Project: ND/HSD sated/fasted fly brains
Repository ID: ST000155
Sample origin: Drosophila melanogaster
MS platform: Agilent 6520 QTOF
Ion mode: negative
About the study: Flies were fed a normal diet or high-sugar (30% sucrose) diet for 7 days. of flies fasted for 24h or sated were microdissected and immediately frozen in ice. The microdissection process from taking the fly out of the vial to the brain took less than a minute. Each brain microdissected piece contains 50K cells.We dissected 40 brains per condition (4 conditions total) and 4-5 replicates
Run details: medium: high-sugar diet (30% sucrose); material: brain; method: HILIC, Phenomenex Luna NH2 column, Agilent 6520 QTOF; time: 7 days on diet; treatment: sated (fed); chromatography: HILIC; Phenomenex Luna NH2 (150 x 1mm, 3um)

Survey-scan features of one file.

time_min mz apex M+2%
5.87 155.949 8.6e2 -
5.88 208.934 2.5e3 -
5.88 174.955 2.3e3 -
5.88 269.240 2.1e3 -
5.88 176.045 1.6e3 -
5.88 210.925 1.4e3 -
5.88 738.507 1.2e3 -
5.88 120.039 9.8e2 -
5.88 715.511 9.2e2 -
5.88 98.952 8.8e2 -
5.88 152.934 7.5e2 -
5.90 363.090 2.3e3 -
5.90 116.962 2.1e3 -
5.90 621.099 1.4e3 -
5.90 193.055 1.3e3 -
5.90 176.982 1.2e3 -
5.90 292.891 1.0e3 -
5.90 265.146 9.9e2 -
5.90 177.040 8.7e2 -
5.90 402.134 7.3e2 -
5.92 210.922 1.9e3 -
5.92 258.920 1.6e3 -
5.92 270.880 1.3e3 -
5.92 239.074 1.0e3 -
5.92 176.929 9.1e2 -
5.92 161.042 9.0e2 -
5.92 730.569 8.9e2 -
5.92 134.972 8.8e2 -
5.92 830.499 7.8e2 -
5.92 349.202 7.6e2 -
5.93 116.072 2.2e3 -
5.93 208.071 1.3e3 -
5.93 150.935 7.5e2 -
5.95 155.946 1.4e3 -
5.95 789.249 8.6e2 -
5.97 286.911 1.4e3 -
5.97 115.074 1.2e3 -
5.97 254.907 7.0e2 -
5.98 141.017 1.6e3 -
5.98 233.922 7.8e2 -
